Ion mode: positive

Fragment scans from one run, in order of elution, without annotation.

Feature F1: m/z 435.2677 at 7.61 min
strong (>30%): 435.2702 282.2783
medium (5-30%): 180.1385 182.0573 283.2849 226.0932 249.0398 154.1216 323.1313 197.1672 205.0130 181.1462 433.3082 146.0361 89.0661 95.0827 204.0742 139.0358

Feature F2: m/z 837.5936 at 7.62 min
strong (>30%): 837.5927
weak (<5%): 833.6409 834.6577 184.0703 835.5878 513.3087 835.5424 481.3661 133.0841

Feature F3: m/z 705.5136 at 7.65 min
strong (>30%): 705.5126
weak (<5%): 702.4580 701.9547 703.4597 702.5631

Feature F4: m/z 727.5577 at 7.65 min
strong (>30%): 727.5519 89.0581 133.0854 177.1135 221.1378
medium (5-30%): 175.0932 723.9761 309.1915 503.3013 117.0928 314.3104 90.0647 357.3359 358.3438 725.4688 313.3128 504.3039 204.0733

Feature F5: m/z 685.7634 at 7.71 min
strong (>30%): 685.7620
medium (5-30%): 683.7735 684.1119 649.3908
weak (<5%): 678.4391 133.0845 89.0580 166.0912 650.3979 177.1104 678.0983 265.1639 117.0909 188.1017 594.0112 182.0600 210.1148 249.0426

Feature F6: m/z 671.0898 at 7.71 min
strong (>30%): 671.0874
medium (5-30%): 669.0995 669.4362 232.1308 89.0581 177.1109 133.0850
weak (<5%): 221.1415 663.4272 664.0914 166.0924 254.1433 663.7518 144.0782 188.1025 276.1561 667.4606 579.6644

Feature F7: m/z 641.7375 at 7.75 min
strong (>30%): 641.7364
medium (5-30%): 639.7489 640.0819 634.0765 133.0856 634.4087
weak (<5%): 166.0901 89.0584 210.1167 177.1110 188.1041 634.7417 144.0768 117.0900 336.2569 605.3693 638.4332 232.1289

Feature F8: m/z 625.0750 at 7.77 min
strong (>30%): 622.0280
medium (5-30%): 623.0316 540.0045
weak (<5%): 625.0761

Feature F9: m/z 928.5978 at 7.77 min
strong (>30%): 928.5961
medium (5-30%): 926.1167 926.6262
weak (<5%): 924.6359 133.0848 89.0574 925.6374 895.5910 918.0989 926.7370 924.0571 896.5964 884.5775 375.1961 925.5470

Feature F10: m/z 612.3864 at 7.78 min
strong (>30%): 612.3845
medium (5-30%): 610.3985 89.0588 610.7340 133.0855
weak (<5%): 520.6291 166.0916 604.7237 144.0772 605.0593 254.1420 188.1038 380.2821 232.1292 177.1120 210.1166 605.3921 610.0449

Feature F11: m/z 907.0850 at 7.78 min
strong (>30%): 907.0850
medium (5-30%): 904.1041 904.6070 905.1067
weak (<5%): 89.0570 133.0872 895.5915 177.1117

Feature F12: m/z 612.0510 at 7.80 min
strong (>30%): 612.0520
medium (5-30%): 610.4009 177.1121 605.0589 166.0913
weak (<5%): 85.0994 188.1026 133.0857 593.3464 380.2834 604.7131 265.1498 421.2358 117.0898 349.2356 377.2192 254.1415 141.1644

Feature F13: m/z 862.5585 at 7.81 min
strong (>30%): 862.5573
medium (5-30%): 860.5807 860.0809
weak (<5%): 177.1116 133.0858 89.0584 851.5589 144.0771 859.5473 377.2086

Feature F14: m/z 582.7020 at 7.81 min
strong (>30%): 582.6998
medium (5-30%): 133.0861 89.0581 177.1139 166.0895 144.0783 581.0418
weak (<5%): 188.1043 210.1165 232.1300 575.7058 254.1410 575.3631 276.1573 221.1291 576.0472 377.2117 331.1713

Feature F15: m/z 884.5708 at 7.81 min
strong (>30%): 884.5714
medium (5-30%): 880.6105 882.5958 882.0938 881.6096
weak (<5%): 133.0850 852.0650 89.0594 144.0756 851.5663 874.0746 879.6013

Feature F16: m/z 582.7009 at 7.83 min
strong (>30%): 582.7003
medium (5-30%): 581.0425 177.1107
weak (<5%): 575.7104 89.0574 188.1053 133.0880 166.0899 144.0766 210.1187 576.0419 232.1284 358.2778 575.3757 254.1440 579.4001 265.1478 155.1010

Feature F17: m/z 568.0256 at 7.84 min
strong (>30%): 568.0248
medium (5-30%): 133.0852 566.3687
weak (<5%): 166.0900 232.1309 89.0572 560.6961 85.1016 210.1184 177.1131 333.1904 188.1042 358.2707 254.1411 561.3702 204.0752 336.2566 205.0176

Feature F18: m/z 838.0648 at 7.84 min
strong (>30%): 835.5767
medium (5-30%): 838.0670

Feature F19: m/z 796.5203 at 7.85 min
strong (>30%): 796.5165
medium (5-30%): 794.5397 794.0391 792.5522
weak (<5%): 793.5549 133.0848 89.0577 177.1133 785.5229 786.0270 221.1392 786.5253 341.3410

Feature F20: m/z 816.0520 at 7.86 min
strong (>30%): 816.0546 184.0737 311.2943
medium (5-30%): 813.6904 813.5737 133.0863 89.0581 312.2968 807.5361 812.4792 177.1109 812.9857 221.1393 144.0779 808.0373 786.0399 814.0729 785.5207

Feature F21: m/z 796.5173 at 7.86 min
strong (>30%): 796.5172
medium (5-30%): 794.5419 794.0402 792.5535 793.5574
weak (<5%): 133.0851 786.0309 177.1122 785.5256 89.0582

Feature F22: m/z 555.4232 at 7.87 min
strong (>30%): 555.4232 553.3483
medium (5-30%): 553.6832
weak (<5%): 396.3618 133.0871

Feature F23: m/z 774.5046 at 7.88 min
strong (>30%): 774.5038
medium (5-30%): 772.0258 772.5275
weak (<5%): 763.5108 133.0857 764.0137 89.0588 177.1128 221.1391

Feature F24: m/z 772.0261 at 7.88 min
strong (>30%): 772.0247
medium (5-30%): 311.2961 133.0848 769.5532 177.1130 89.0581 770.0505 764.0162 763.5151
weak (<5%): 221.1406 764.5164 144.0764 312.2996 188.1040 85.1022 117.0908 166.0906 768.4628

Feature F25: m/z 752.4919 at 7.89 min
strong (>30%): 752.4907
medium (5-30%): 750.0127 750.5151 748.5275 749.5302
weak (<5%): 741.4979 177.1122 133.0852 89.0583 742.0000 221.1390 265.1639

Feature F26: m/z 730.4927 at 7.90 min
strong (>30%): 727.9995 728.5006 133.0856 89.0584 177.1120
medium (5-30%): 221.1380 199.1268 719.4862 265.1649 719.9866 243.1511 341.3426 144.0779 309.1933 311.2936 87.0416 155.0996 117.0909

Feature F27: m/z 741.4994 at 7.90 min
strong (>30%): 311.2941 133.0853 89.0582 741.4998 177.1129 276.1554 254.1431 738.9675
medium (5-30%): 738.4663 380.2840 188.1044 232.1281 210.1188 312.2995 336.2560 333.1891 144.0771 358.2731

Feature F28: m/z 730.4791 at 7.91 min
strong (>30%): 730.4771
medium (5-30%): 727.9997 728.5012
weak (<5%): 177.1129 133.0857 89.0581 719.4880 719.9882 221.1390 265.1656 243.1518 720.4891 199.1263

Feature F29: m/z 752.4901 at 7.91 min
strong (>30%): 752.4904
medium (5-30%): 750.0125 750.5155 748.5277
weak (<5%): 749.5304 133.0863 742.0014 89.0589 741.4974 177.1129 719.4888 742.5023 144.0768

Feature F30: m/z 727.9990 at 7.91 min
strong (>30%): 727.9993
medium (5-30%): 177.1124 133.0855 719.4859 89.0590 719.9866 725.5241 311.2954 221.1401 726.0217 265.1644 720.4889
weak (<5%): 144.0773 243.1507 155.1005 309.1925 421.2467 117.0893

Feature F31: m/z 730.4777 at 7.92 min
strong (>30%): 730.4773
medium (5-30%): 727.9987 728.5017
weak (<5%): 719.4866 719.9880 89.0581 133.0861 177.1115 221.1383 720.4902

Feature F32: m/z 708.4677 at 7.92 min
strong (>30%): 708.4640
medium (5-30%): 705.9851 706.4885 705.5048
weak (<5%): 704.5009 133.0853 89.0582 177.1129 697.4741 697.9752 221.1390 199.1260 155.0996 265.1656 243.1546 144.0755 698.4761 117.0906

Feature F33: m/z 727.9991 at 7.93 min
strong (>30%): 727.9996
medium (5-30%): 89.0588 133.0862 719.4877 719.9908 177.1130 725.5208 697.9762 697.4747 726.0285 724.4327 698.4724 720.4941
weak (<5%): 144.0761 221.1398 265.1652 724.9300 311.2917

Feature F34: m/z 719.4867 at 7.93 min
strong (>30%): 716.4523 133.0854 89.0580 177.1116 719.4848 716.9539 254.1417 232.1295 276.1576 717.4500 717.5084 221.1390 210.1169 144.0759 358.2711 336.2578
medium (5-30%): 188.1026 702.4255

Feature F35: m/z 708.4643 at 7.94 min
strong (>30%): 708.4638
medium (5-30%): 705.9854 706.4874
weak (<5%): 697.4731 697.9744 133.0858 177.1127 89.0584 698.4742 705.5004 221.1375 704.4979

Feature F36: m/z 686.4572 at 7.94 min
strong (>30%): 686.4510
medium (5-30%): 683.9737 684.4754 133.0856
weak (<5%): 177.1127 89.0588 221.1390 675.9592 199.1257 265.1639 243.1522 155.0987 675.4599 117.0919 341.3448 124.0815 385.3710 549.3214

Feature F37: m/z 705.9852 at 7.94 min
strong (>30%): 705.9871 703.4998
medium (5-30%): 133.0863 697.9765 697.4705 89.0584 177.1129 221.1400 704.0119
weak (<5%): 698.4772 166.0902 341.3385 254.1452 675.9605 675.4599

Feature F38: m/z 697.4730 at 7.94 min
strong (>30%): 89.0578 133.0852 697.4722 177.1122 694.9396 311.2957 144.0767 232.1298 254.1443 166.0889 694.4338
medium (5-30%): 276.1560 358.2762 188.1036 571.3311 380.2851 695.4340 210.1197

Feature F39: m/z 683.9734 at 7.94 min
strong (>30%): 683.9742
medium (5-30%): 133.0853 177.1124 89.0585 675.4597 675.9623 221.1388 199.1258 681.4953 676.4609 311.2968 243.1515 85.1002
weak (<5%): 265.1672 144.0780 166.0922 682.0031 254.1456

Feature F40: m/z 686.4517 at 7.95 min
strong (>30%): 686.4510
medium (5-30%): 683.9726 684.4747
weak (<5%): 675.4602 133.0853 675.9610 89.0586 221.1390 177.1130 676.4637 265.1654 199.1248

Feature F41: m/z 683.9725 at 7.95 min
strong (>30%): 683.9724
medium (5-30%): 89.0587 133.0854 675.4616 675.9609 177.1131 221.1386 681.4945 681.9931 676.4571 377.2154 144.0774
weak (<5%): 254.1391 166.0890 421.2354 341.3406 87.0419 210.1157

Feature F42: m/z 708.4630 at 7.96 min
strong (>30%): 708.4644
medium (5-30%): 705.9860 706.4872
weak (<5%): 89.0572 133.0860 697.9756 675.4603 697.4734 675.9612 177.1109 377.2156 698.4777 676.4628 221.1378 276.1575 210.1177 549.3157 232.1304

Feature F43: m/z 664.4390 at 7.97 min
strong (>30%): 664.4373
medium (5-30%): 661.9591 662.4615
weak (<5%): 653.4467 133.0855 177.1122 89.0581 653.9505 221.1398 199.1266 243.1524 654.4473 265.1666 210.1165 254.1435 232.1299

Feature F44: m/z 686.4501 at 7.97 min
strong (>30%): 686.4503
medium (5-30%): 683.9730 684.4749
weak (<5%): 675.4600 675.9645 133.0859 89.0590 177.1131 653.4484 144.0773 254.1431 653.9529 676.4633 654.4484 549.3134 166.0900 188.1023 358.2712

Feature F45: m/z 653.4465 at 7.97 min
strong (>30%): 133.0857 89.0585 177.1124 653.4481 188.1032 232.1313 254.1433 166.0911
medium (5-30%): 210.1176 358.2713 276.1554 336.2581 314.2436 221.1390 117.0905 144.0758 311.2944 527.8043

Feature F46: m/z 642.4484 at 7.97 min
strong (>30%): 133.0855 639.9460 640.4487 177.1132 89.0584 221.1386 199.1265 631.4337
medium (5-30%): 243.1535 155.0992 265.1654 341.3415 631.9352 117.0899 516.3163 632.4346 124.0805 85.0995

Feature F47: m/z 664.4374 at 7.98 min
strong (>30%): 664.4380
medium (5-30%): 661.9598 662.4611
weak (<5%): 653.4471 653.9470 133.0851 177.1117 89.0583 654.4479 221.1394 254.1430 631.4327 210.1167 527.3068

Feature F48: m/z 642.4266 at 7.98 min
strong (>30%): 642.4243
medium (5-30%): 639.9461 640.4482
weak (<5%): 133.0858 89.0578 177.1124 631.4345 631.9372 221.1391 199.1262 632.4378 243.1532 265.1650 188.1041 155.0998 341.3439 505.2930 124.0796

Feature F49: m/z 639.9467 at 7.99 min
strong (>30%): 639.9460
medium (5-30%): 631.4346 631.9340 133.0858 89.0584 177.1118 632.4387 221.1386 637.4695 505.7971 144.0754
weak (<5%): 341.3421 199.1265 505.2896 613.3361 254.1442 85.0995 629.4555

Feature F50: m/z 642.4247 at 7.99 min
strong (>30%): 642.4243
medium (5-30%): 639.9465 640.4485
weak (<5%): 631.4337 631.9371 177.1132 133.0855 89.0580 632.4346 221.1395 254.1427 505.2912 210.1159 188.1045 232.1302 144.0760 276.1580 166.0910

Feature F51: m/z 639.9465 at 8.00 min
strong (>30%): 639.9445
medium (5-30%): 631.9337 631.4305 133.0856 89.0585 177.1138 637.9704 505.2922 632.4355 232.1322 221.1389 637.4655
weak (<5%): 144.0777 188.1039 166.0911 609.4222 377.2132 210.1185

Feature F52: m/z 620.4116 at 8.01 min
strong (>30%): 620.4115
medium (5-30%): 617.9339 618.4346
weak (<5%): 609.4208 609.9226 177.1125 133.0858 89.0587 540.0051 221.1390 232.1293 254.1437 483.2821 393.9697 199.1271 276.1566 610.4226 188.1028

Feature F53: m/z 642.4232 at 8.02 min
strong (>30%): 642.4245
medium (5-30%): 639.9450 640.4487
weak (<5%): 133.0846 631.9359 631.4339 89.0575 177.1121 609.4182 358.2737 232.1298 254.1444 221.1349 188.1029 166.0894 377.2177 380.2825 609.9185

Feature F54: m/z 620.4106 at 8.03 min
strong (>30%): 620.4105
medium (5-30%): 618.4351 617.9324
weak (<5%): 540.0045 609.9200 609.4194 133.0850 89.0581 393.9717 475.9939 558.0167 177.1131 477.9892 331.9547 455.9881 247.9322 245.9354 610.4219

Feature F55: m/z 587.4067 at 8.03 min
strong (>30%): 89.0580 133.0856 188.1032 177.1129 210.1161 232.1315 254.1425 587.4034 166.0905 461.2668
medium (5-30%): 276.1553 377.2133 461.7691 144.0763 85.0996 584.3762 358.2719 336.2618

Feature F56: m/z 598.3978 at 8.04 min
strong (>30%): 598.3984
medium (5-30%): 595.9207 596.4207
weak (<5%): 587.4084 587.9088 133.0855 89.0582 461.2672 588.4103 188.1044 232.1295 254.1437 210.1184 166.0893 177.1131 461.7658 144.0766 221.1395

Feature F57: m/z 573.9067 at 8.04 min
strong (>30%): 573.9065 565.3950 565.8954 89.0585 133.0847
medium (5-30%): 177.1129 439.2525 232.1296 210.1172 566.3973 221.1396 439.7573 188.1042 254.1416 166.0904 571.4192 144.0770 569.3124

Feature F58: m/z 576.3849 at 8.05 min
strong (>30%): 576.3847
weak (<5%): 573.9069 574.4078 565.3950 565.8958 133.0853 89.0587 177.1124 210.1174 188.1046 439.2535 566.3980 254.1440 232.1296 166.0903 439.7529 221.1385 144.0768

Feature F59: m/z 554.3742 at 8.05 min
strong (>30%): 554.3715
medium (5-30%): 133.0860
weak (<5%): 89.0585 177.1125 543.3788 551.8925 552.3936 543.8829 221.1396 417.2420 155.0981 232.1306 188.1045 243.1527 199.1255 210.1170 544.3824 417.7404

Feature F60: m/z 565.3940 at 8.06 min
strong (>30%): 89.0582 133.0855 166.0907 177.1118 210.1154 188.1030 232.1304 439.2576 144.0780 254.1427 377.2149
medium (5-30%): 562.8599 562.3594 276.1570 565.3904 221.1382 421.2411 563.3629

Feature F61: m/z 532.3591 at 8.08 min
strong (>30%): 532.3586
weak (<5%): 133.0852 177.1130 89.0579 521.3679 521.8687 395.2269 529.8796 530.3812 210.1170 166.0910 188.1033 221.1394 232.1298 155.0985 199.1258 522.3706 254.1429

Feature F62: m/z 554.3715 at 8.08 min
strong (>30%): 554.3713
weak (<5%): 133.0858 551.8945 177.1124 417.2400 89.0586 543.3829 552.3922 543.8831 210.1173 166.0902 188.1023 232.1300 417.7430 254.1427 544.3802 276.1588

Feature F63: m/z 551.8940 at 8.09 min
strong (>30%): 543.3793 551.8961 89.0586 543.8863 133.0850 177.1133 417.2408 254.1434 188.1053 144.0780
medium (5-30%): 232.1304 210.1180 377.2143 336.2571 525.2875 276.1564 544.3762 521.3734

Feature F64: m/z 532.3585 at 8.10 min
strong (>30%): 532.3583
weak (<5%): 521.3675 521.8688 89.0582 133.0853 530.3785 395.2260 188.1040 529.8788 232.1313 395.7285 254.1437 177.1107 210.1178 144.0787 166.0906 522.3675 221.1395

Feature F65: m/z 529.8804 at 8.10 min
strong (>30%): 521.3677 395.2280 521.8705 133.0841 529.8832 89.0580 188.1028 177.1120 210.1175 166.0910
medium (5-30%): 232.1296 527.3919 144.0789 395.7256 525.2893 254.1413 333.1883 522.3767

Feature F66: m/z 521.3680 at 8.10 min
strong (>30%): 89.0585 133.0846 166.0901 188.1039 177.1122 144.0786 232.1309 210.1181
medium (5-30%): 395.2272 85.0998 336.2604 518.3355 377.2159 254.1436 518.8331 395.7233 336.7610 99.1171

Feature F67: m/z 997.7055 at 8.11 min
strong (>30%): 997.7045
weak (<5%): 993.7513 994.7583 133.0849

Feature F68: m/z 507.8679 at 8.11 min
strong (>30%): 499.3537 89.0588 373.2122 133.0849 499.8550 188.1040 232.1305 166.0914 177.1123 373.7187 507.8699 254.1446
medium (5-30%): 210.1183 85.1011 144.0760 336.2598 298.1707 221.1389

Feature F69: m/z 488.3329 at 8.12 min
strong (>30%): 488.3323
weak (<5%): 89.0588 133.0861 177.1122 351.2025 188.1048 477.3396 166.0900 477.8430 155.0989 199.1259 210.1180 254.1444 221.1369 481.2629

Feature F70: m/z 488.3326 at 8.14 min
strong (>30%): 488.3326
weak (<5%): 351.2003 477.3428 89.0589 177.1126 144.0773 166.0922 210.1163 232.1327 133.0849 188.1065 486.3552 477.8401 254.1463 351.7072

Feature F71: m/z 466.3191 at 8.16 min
strong (>30%): 466.3186
weak (<5%): 89.0575 463.3536 464.3568 177.1124 133.0884 455.3356 221.1393 210.1189 437.2330 166.0913 310.3100 329.1793 232.1272 102.0686 188.0972 199.1233 336.2576

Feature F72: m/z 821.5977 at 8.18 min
strong (>30%): 821.5969
weak (<5%): 817.6454 184.0742 819.5778

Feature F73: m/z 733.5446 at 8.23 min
strong (>30%): 733.5444
weak (<5%): 732.4759

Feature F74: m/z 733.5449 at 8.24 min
strong (>30%): 733.5444
weak (<5%): 730.5953
